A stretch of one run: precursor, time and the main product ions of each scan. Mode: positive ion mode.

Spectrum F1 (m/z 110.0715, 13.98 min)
97.0070;19, 99.5111;30, 108.5176;32, 110.0706;100

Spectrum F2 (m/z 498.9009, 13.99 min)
80.9325;6, 90.9762;22, 91.9828;6, 123.0529;6, 132.9854;6, 158.9677;34, 170.0266;6, 192.9527;6, 215.9954;6, 216.9222;15, 218.9164;15, 226.9518;100, 230.9914;6, 252.8813;10, 264.8474;6, 320.8820;7, 362.9283;37, 496.2812;8

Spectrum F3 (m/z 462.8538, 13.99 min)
80.9465;10, 90.9773;49, 120.9870;23, 135.0018;29, 158.9643;49, 162.9947;9, 201.8655;10, 211.0133;10, 226.9502;100, 255.0078;11, 267.0629;14, 326.8774;15, 327.8617;12, 370.9500;12, 395.1434;10, 396.9852;10, 417.8861;10, 461.3161;12

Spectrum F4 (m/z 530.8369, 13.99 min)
80.9498;7, 90.9761;41, 158.9631;26, 162.9438;8, 182.8964;8, 216.9232;15, 226.9512;100, 230.9819;7, 240.8321;6, 271.9813;7, 294.9395;7, 296.8676;6, 309.8149;6, 335.0016;6, 393.0678;7, 394.8633;8, 404.9719;10, 416.9673;12

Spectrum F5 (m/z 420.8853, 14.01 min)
90.9768;19, 107.9662;10, 158.9646;17, 216.9211;100, 218.9189;10, 219.0077;9, 219.0827;9, 226.9006;13, 226.9268;10, 226.9557;71, 226.9848;12, 242.8436;9, 254.1142;10, 264.9122;11, 284.8156;12, 297.1440;11, 352.9005;24, 355.0868;13

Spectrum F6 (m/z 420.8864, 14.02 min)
82.9435;8, 90.9790;59, 132.9850;9, 158.9650;24, 184.8914;9, 199.0141;12, 215.0950;9, 216.9202;100, 218.9139;10, 226.9509;90, 283.0138;10, 286.9874;18, 353.8328;9, 372.9387;9, 380.9514;10, 405.3000;10, 419.1845;13, 419.3588;8

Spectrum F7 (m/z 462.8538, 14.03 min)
80.9476;9, 82.9435;6, 90.9769;31, 107.9696;6, 158.9639;37, 217.0972;6, 226.9506;100, 227.9592;7, 230.9836;10, 247.0878;6, 263.1935;7, 294.9370;9, 297.0007;7, 298.9723;7, 328.9638;5, 346.7505;6, 395.9435;8, 420.0067;6

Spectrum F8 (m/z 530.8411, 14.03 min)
82.9450;12, 90.9753;7, 122.0596;7, 158.9590;12, 188.0477;6, 192.9050;8, 216.9208;9, 216.9459;6, 218.9247;12, 226.9531;100, 316.7885;8, 330.9720;7, 360.8802;8, 361.8468;7, 362.9243;15, 392.8102;8, 394.8900;10, 411.0234;7

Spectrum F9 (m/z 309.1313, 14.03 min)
80.9483;13, 81.0601;6, 82.9438;39, 140.9070;7, 146.1273;9, 163.0350;11, 172.0332;9, 206.0934;7, 227.0318;7, 242.8422;7, 254.0546;7, 254.9448;6, 260.8870;7, 266.1045;8, 267.0633;9, 271.8654;7, 272.0446;8, 309.1330;100

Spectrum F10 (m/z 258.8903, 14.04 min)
82.9440;8, 87.9650;9, 90.9765;100, 104.0067;10, 146.9693;13, 158.0988;9, 164.0801;9, 177.0105;9, 190.9144;10, 190.9720;6, 191.0273;9, 194.0076;8, 204.1750;5, 207.1117;16, 208.8801;9, 208.9111;4, 227.0609;11, 257.1397;9

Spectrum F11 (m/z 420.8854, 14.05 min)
80.9503;28, 82.9412;20, 90.9773;26, 104.9875;16, 158.9633;27, 196.0641;11, 203.0317;12, 216.9229;77, 218.9178;50, 223.1223;10, 226.9533;100, 250.8857;9, 275.8657;10, 284.9210;28, 352.8911;21, 418.2027;10, 419.1790;9, 419.2744;17

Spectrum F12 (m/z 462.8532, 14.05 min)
90.9756;33, 135.0031;17, 156.9926;6, 158.9216;6, 158.9676;27, 175.0360;8, 185.8836;6, 198.8651;8, 216.9050;10, 221.0011;6, 226.9177;9, 226.9513;100, 270.9906;6, 296.8982;7, 324.8994;8, 326.8707;9, 343.2313;6, 419.1850;7

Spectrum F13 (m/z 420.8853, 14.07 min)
80.9478;55, 82.9450;31, 90.9759;20, 132.9904;27, 184.8756;11, 196.8651;12, 216.9253;63, 226.9528;100, 227.9580;13, 236.9334;13, 287.9137;11, 288.1106;15, 310.8393;14, 336.9838;12, 339.9547;12, 340.9617;18, 352.8949;29, 360.8245;14

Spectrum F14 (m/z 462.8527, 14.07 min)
90.9770;42, 107.9754;5, 158.9642;23, 176.0319;6, 184.8572;7, 190.9046;6, 208.8972;5, 226.9507;100, 247.9760;5, 270.9743;5, 293.8653;5, 294.9401;7, 324.8002;8, 326.8842;5, 352.9350;8, 396.9519;6, 418.9893;6, 425.2795;5

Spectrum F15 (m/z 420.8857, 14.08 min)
80.9228;14, 80.9458;11, 82.9447;16, 90.9759;21, 158.9640;31, 216.9234;100, 218.8875;8, 218.9207;23, 226.9493;78, 227.9546;9, 252.9931;8, 255.1126;10, 256.0184;7, 276.8756;8, 352.8013;9, 352.8977;22, 380.0826;11, 419.2814;8

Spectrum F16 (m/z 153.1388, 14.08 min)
135.0455;3, 153.1386;100

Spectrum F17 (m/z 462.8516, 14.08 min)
90.9774;69, 135.0017;9, 158.9638;26, 162.9968;8, 184.8801;9, 189.0224;9, 189.9831;7, 190.0190;9, 194.0297;11, 204.0428;8, 216.9169;8, 226.9517;100, 244.8373;7, 250.9430;7, 267.0564;9, 327.0188;7, 360.8943;12, 388.0349;9

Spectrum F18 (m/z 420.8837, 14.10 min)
80.9442;27, 90.9750;47, 91.0205;11, 158.9612;12, 168.9497;10, 190.8692;10, 206.8931;9, 216.9226;100, 220.0137;10, 226.9516;96, 227.9518;12, 252.1565;13, 284.9241;13, 288.8227;10, 352.7987;11, 352.9052;10, 363.1680;10, 419.2712;11

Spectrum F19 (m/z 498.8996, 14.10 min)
90.9677;10, 158.9403;8, 158.9615;34, 167.9730;9, 216.9217;19, 218.8723;6, 218.9217;11, 226.9510;100, 283.9260;9, 301.9041;7, 313.9941;7, 361.8632;8, 362.9223;51, 364.9146;7, 422.9448;8, 430.9151;15, 495.8468;8, 497.3263;7

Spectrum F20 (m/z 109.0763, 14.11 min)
99.5086;8, 106.0157;4, 109.0766;100

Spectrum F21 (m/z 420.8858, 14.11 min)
80.9478;43, 90.9807;17, 104.9929;8, 140.0661;8, 158.9637;18, 161.0189;7, 168.0466;10, 182.9056;11, 184.8938;8, 216.9223;100, 218.9173;21, 226.9530;93, 233.1444;10, 258.8210;7, 284.8905;7, 336.9955;8, 354.8941;8, 378.1952;8

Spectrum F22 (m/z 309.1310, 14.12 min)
82.9460;13, 107.9673;8, 125.0949;6, 128.1216;10, 140.9061;13, 172.0207;8, 172.9827;12, 181.9510;6, 183.1125;8, 184.8768;9, 185.0620;8, 185.8862;8, 238.9454;6, 240.9004;8, 252.8786;7, 254.0440;7, 304.9201;7, 309.1309;100

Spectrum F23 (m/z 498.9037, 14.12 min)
82.9442;10, 89.0526;9, 90.9760;16, 158.9655;32, 184.8900;28, 200.8624;12, 206.8966;26, 215.2541;13, 216.9185;15, 226.9537;100, 294.9333;20, 320.8180;10, 337.8736;11, 356.9897;13, 360.8408;10, 362.9226;47, 418.9991;12, 430.9086;32

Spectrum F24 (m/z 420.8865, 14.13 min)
80.9333;9, 80.9477;29, 90.9765;45, 158.9646;7, 184.8933;7, 189.0292;8, 216.9225;91, 217.0827;16, 218.9217;49, 226.9516;100, 265.0379;14, 284.9622;9, 296.0604;10, 305.9344;10, 352.8902;14, 354.8908;12, 418.9941;14, 419.2814;10

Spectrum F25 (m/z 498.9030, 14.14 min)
90.9277;7, 90.9756;22, 104.0091;6, 138.9058;6, 158.9623;33, 208.8915;6, 216.9223;7, 220.9621;5, 226.9528;100, 227.9424;8, 227.9594;7, 254.9824;6, 294.9434;16, 362.9189;10, 371.1454;12, 430.9163;6, 436.9385;6, 497.2706;7

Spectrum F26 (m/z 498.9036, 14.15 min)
90.9771;20, 102.0763;13, 107.9693;10, 135.0050;17, 158.9646;42, 167.0007;11, 211.0480;10, 216.9291;30, 226.9512;100, 227.1325;12, 230.9816;13, 294.7391;15, 296.8665;27, 316.0611;12, 328.9762;12, 332.9315;11, 362.9309;28, 371.1600;10

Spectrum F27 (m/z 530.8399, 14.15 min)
80.9497;7, 135.0067;12, 158.9632;23, 162.9079;6, 172.2095;10, 173.8536;8, 190.0188;7, 192.0185;7, 226.9528;100, 246.9770;8, 268.9638;9, 298.9745;10, 299.8728;7, 359.0266;8, 404.7946;8, 408.7443;7, 444.8057;7, 449.0358;7

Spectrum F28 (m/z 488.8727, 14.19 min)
82.9451;13, 90.9770;12, 158.9653;31, 209.0126;8, 216.9246;41, 218.9184;25, 226.9524;100, 233.9128;8, 257.7594;8, 286.9105;15, 294.9496;12, 298.9691;10, 310.8369;8, 349.9615;10, 352.8964;23, 408.8282;9, 420.8953;17, 487.3241;44

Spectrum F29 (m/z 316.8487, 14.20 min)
80.9472;100, 82.9432;21, 90.9626;8, 90.9760;13, 148.9350;10, 150.9337;7, 166.9520;13, 188.9025;7, 190.1650;7, 190.8787;10, 190.9044;19, 208.8878;8, 244.1176;8, 270.8779;9, 315.1214;8, 315.1441;8, 315.1771;13, 315.2307;8

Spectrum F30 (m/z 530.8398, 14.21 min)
90.9620;6, 90.9775;25, 158.9660;49, 162.9940;13, 190.0204;6, 208.8882;6, 216.9272;9, 226.9155;12, 226.9526;100, 258.9644;6, 292.8705;6, 296.8689;8, 298.9722;8, 362.9258;8, 366.1758;8, 396.9298;8, 441.9347;6, 529.3397;8

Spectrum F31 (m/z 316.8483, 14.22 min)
80.9479;100, 82.9440;30, 90.9779;16, 107.9729;12, 132.9910;9, 148.9365;26, 149.9383;8, 150.9376;7, 158.9596;7, 162.9999;8, 184.8568;16, 189.0579;10, 190.9033;12, 190.9658;9, 192.9028;6, 213.0735;8, 232.9092;8, 251.8657;10

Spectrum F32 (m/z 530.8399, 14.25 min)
90.9734;21, 90.9883;10, 158.9651;41, 184.8875;10, 198.8644;11, 220.9425;9, 225.8650;10, 226.9512;100, 259.1358;9, 268.9646;12, 273.9796;10, 290.8240;8, 296.8957;10, 298.9723;10, 326.9105;8, 362.9294;19, 362.9604;10, 389.1184;9

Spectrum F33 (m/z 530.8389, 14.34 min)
80.9476;21, 90.1209;13, 90.9746;66, 158.9356;13, 158.9659;100, 184.8918;12, 203.0265;12, 206.8946;12, 226.9480;96, 258.0117;11, 280.0372;12, 290.9195;16, 348.8531;13, 362.9318;40, 364.9403;18, 387.9111;15, 402.8870;12, 437.8658;12

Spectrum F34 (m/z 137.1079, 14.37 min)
108.0801;12, 110.1019;14, 137.1078;100

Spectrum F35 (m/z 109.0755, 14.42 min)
92.9431;7, 109.0764;100

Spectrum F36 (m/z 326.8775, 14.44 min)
90.9766;100, 141.0677;8, 158.9636;88, 176.9746;7, 189.0193;8, 190.9045;12, 191.0262;10, 195.8779;7, 198.1319;8, 208.9134;7, 210.8718;10, 216.9217;11, 228.9084;12, 256.8322;9, 261.8994;36, 263.8922;12, 279.9008;11, 325.1593;7

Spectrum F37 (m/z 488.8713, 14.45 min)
80.9487;13, 82.9454;6, 90.9760;23, 119.9595;8, 158.9633;27, 163.0012;11, 216.9225;37, 226.9528;100, 259.0862;6, 284.9267;7, 294.9496;6, 318.9063;8, 352.8960;16, 362.9250;13, 371.8262;7, 420.7935;11, 422.8876;9, 487.3260;36

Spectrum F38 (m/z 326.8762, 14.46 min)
80.9491;9, 90.9761;75, 91.9851;5, 96.9443;5, 132.9817;6, 158.9643;100, 216.9224;13, 218.9248;5, 230.8765;7, 233.9013;7, 235.8957;5, 243.9405;5, 261.8983;14, 261.9463;5, 270.1048;5, 279.9042;10, 281.9034;6, 324.6870;5

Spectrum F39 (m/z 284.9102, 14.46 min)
80.9481;86, 82.9451;14, 90.9768;43, 158.9816;17, 170.0366;31, 173.0563;18, 182.8960;28, 192.8729;12, 210.8867;15, 216.9212;100, 218.9263;24, 226.9534;11, 234.9330;12, 242.2758;13, 242.9275;14, 252.9106;13, 261.8910;14, 279.9046;11

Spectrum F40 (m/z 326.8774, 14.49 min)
90.9773;100, 132.9945;6, 137.8763;8, 158.9635;85, 186.1743;6, 190.9002;8, 207.1310;5, 210.8721;7, 214.0396;5, 243.8780;8, 244.9089;5, 251.9091;6, 256.8810;6, 258.9895;6, 261.1582;5, 261.8953;8, 263.8945;5, 281.8922;5

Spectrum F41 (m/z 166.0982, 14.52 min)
79.0211;4, 80.9484;8, 81.0419;5, 121.9739;3, 124.0373;6, 124.0869;64, 125.0771;16, 126.0870;4, 136.1026;5, 148.0828;10, 166.0989;100

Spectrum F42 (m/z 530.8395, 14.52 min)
87.9743;4, 90.9767;32, 107.9706;5, 158.9637;17, 200.9544;4, 216.9214;5, 226.9509;100, 230.9893;4, 240.9115;7, 251.8123;5, 258.0072;5, 258.9152;5, 290.9254;4, 337.9976;6, 362.9231;4, 460.9817;5, 461.9728;5, 464.9203;5

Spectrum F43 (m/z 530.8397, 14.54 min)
90.9757;46, 107.9686;7, 135.0019;8, 158.9652;25, 170.0250;6, 200.8690;6, 206.8948;5, 226.9521;100, 227.9588;9, 238.8401;5, 271.0940;5, 273.0351;6, 326.0175;6, 326.8761;5, 362.9225;11, 415.9406;6, 462.3094;5, 529.3383;6

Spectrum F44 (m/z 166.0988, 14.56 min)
122.9713;8, 124.0863;57, 125.0816;20, 127.0882;4, 133.1635;10, 148.0862;18, 149.0884;6, 166.0994;100

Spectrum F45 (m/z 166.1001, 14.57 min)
86.0575;5, 98.9166;4, 124.0872;58, 125.0825;14, 126.0877;9, 127.1190;7, 148.0885;17, 149.0663;10, 149.0929;7, 150.0773;6, 166.0978;100

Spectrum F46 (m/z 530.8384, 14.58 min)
90.9763;37, 132.9879;19, 134.9783;9, 135.0026;12, 158.9629;25, 184.8871;12, 206.9027;9, 216.9232;18, 226.9211;11, 226.9540;100, 227.9517;16, 240.9802;9, 267.0642;19, 334.8386;9, 346.7940;9, 362.9333;15, 390.9624;9, 463.0419;10

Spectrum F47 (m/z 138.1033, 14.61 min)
97.0783;5, 123.0681;7, 126.9711;6, 138.1024;100

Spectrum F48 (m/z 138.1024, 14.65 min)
121.0796;3, 138.1026;100

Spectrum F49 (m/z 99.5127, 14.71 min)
74.9382;5, 78.9981;8, 79.9990;4, 87.0055;11, 88.0044;64, 88.9828;4, 89.0031;9, 97.0097;100, 98.0049;24

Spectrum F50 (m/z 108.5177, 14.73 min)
79.9380;7, 87.0097;18, 88.0050;24, 89.0110;10, 96.0100;10, 97.0117;43, 98.0153;100, 106.9734;5

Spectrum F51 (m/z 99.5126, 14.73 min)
79.0003;9, 87.0057;9, 88.0053;78, 89.0029;8, 93.1057;3, 97.0096;100, 98.0074;18

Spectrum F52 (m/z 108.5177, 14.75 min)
81.0541;11, 96.0100;9, 97.0125;9, 98.0154;100

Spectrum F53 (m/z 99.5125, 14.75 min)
74.9365;8, 78.9999;19, 87.0033;6, 88.0040;55, 89.0010;5, 96.0090;4, 97.0094;100, 98.0079;9

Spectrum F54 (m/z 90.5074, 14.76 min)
78.0021;3, 78.9323;3, 78.9986;16, 79.0174;7, 87.0056;18, 88.0043;100, 88.0235;26, 89.0013;15

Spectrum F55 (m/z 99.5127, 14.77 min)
78.9998;9, 83.9981;4, 87.0045;6, 88.0044;54, 89.0026;6, 96.0089;12, 97.0100;100, 98.0073;14

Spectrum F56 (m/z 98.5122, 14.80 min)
77.9985;13, 82.9916;4, 86.0080;12, 87.0043;100, 88.0049;19, 90.0111;4, 90.9479;6, 92.9478;4, 95.0121;4, 96.0089;57, 97.0098;73

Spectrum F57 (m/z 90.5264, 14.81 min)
77.9973;3, 79.0179;12, 87.0043;100, 88.0036;17, 88.0236;26

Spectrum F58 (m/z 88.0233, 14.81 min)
77.9903;19, 86.0055;100

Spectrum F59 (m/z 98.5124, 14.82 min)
77.9989;9, 86.0076;5, 87.0044;100, 88.0057;6, 90.9480;6, 95.0115;9, 96.0099;85, 97.0096;12

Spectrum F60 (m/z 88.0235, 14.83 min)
77.0012;10, 77.9990;38, 78.9979;9, 86.0075;100, 88.0237;9

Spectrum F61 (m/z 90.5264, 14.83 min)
77.9988;7, 79.0181;9, 87.0045;100, 88.0230;20

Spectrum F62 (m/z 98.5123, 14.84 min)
77.9985;15, 86.0067;16, 87.0045;98, 88.0053;3, 90.9464;5, 95.0133;8, 96.0094;100, 97.0098;10

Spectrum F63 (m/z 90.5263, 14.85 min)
77.9992;8, 79.0177;5, 87.0043;100, 88.0055;5, 88.0238;12

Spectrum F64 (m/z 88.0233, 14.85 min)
77.0014;14, 77.9832;8, 82.9959;7, 84.0000;7, 86.0064;100

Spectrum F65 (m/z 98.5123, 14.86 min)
77.9989;9, 86.0063;4, 87.0044;100, 96.0097;55, 97.0087;5

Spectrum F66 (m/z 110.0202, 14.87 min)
77.9995;10, 86.0065;8, 87.0042;100, 90.9475;3, 95.0124;5, 96.0094;53, 98.0144;6, 99.0133;29, 99.9477;4, 105.0141;4

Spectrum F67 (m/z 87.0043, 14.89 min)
86.0049;23, 87.0038;100, 87.0907;6

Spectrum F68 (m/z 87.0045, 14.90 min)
77.9995;9, 87.0044;100

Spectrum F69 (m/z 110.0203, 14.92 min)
77.9992;11, 82.9977;3, 86.0068;9, 87.0041;100, 95.0120;4, 96.0095;64, 98.0155;6, 99.0135;31, 99.9482;5, 105.0146;5, 110.0197;3

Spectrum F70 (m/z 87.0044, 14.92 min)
83.9981;27, 87.0027;100

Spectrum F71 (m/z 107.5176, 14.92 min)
79.0216;30, 86.0086;100, 87.0065;18, 88.9539;27, 90.9530;16, 93.0199;18, 95.0050;22, 95.9783;19, 97.9562;8, 97.9895;10

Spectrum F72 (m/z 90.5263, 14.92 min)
77.9988;9, 87.0043;100, 88.0237;5

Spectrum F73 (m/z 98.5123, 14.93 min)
77.9990;6, 86.0070;8, 87.0043;100, 90.9476;5, 96.0099;61, 97.0102;4

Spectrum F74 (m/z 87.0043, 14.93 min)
77.9989;26, 87.0039;100

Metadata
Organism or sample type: Mus musculus
Acquired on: Bruker impact HD (Q-TOF)
Study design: Untargeted metabolomics of maternal and fetal samples from mice at embryonic day 15.5 in a maternal immune stimulation (MIA) pregnancy model.
Time: embryonic day 15.5
Data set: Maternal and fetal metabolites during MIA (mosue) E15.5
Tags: pregnancy, microbiome, fetomaternal, E15.5
MassIVE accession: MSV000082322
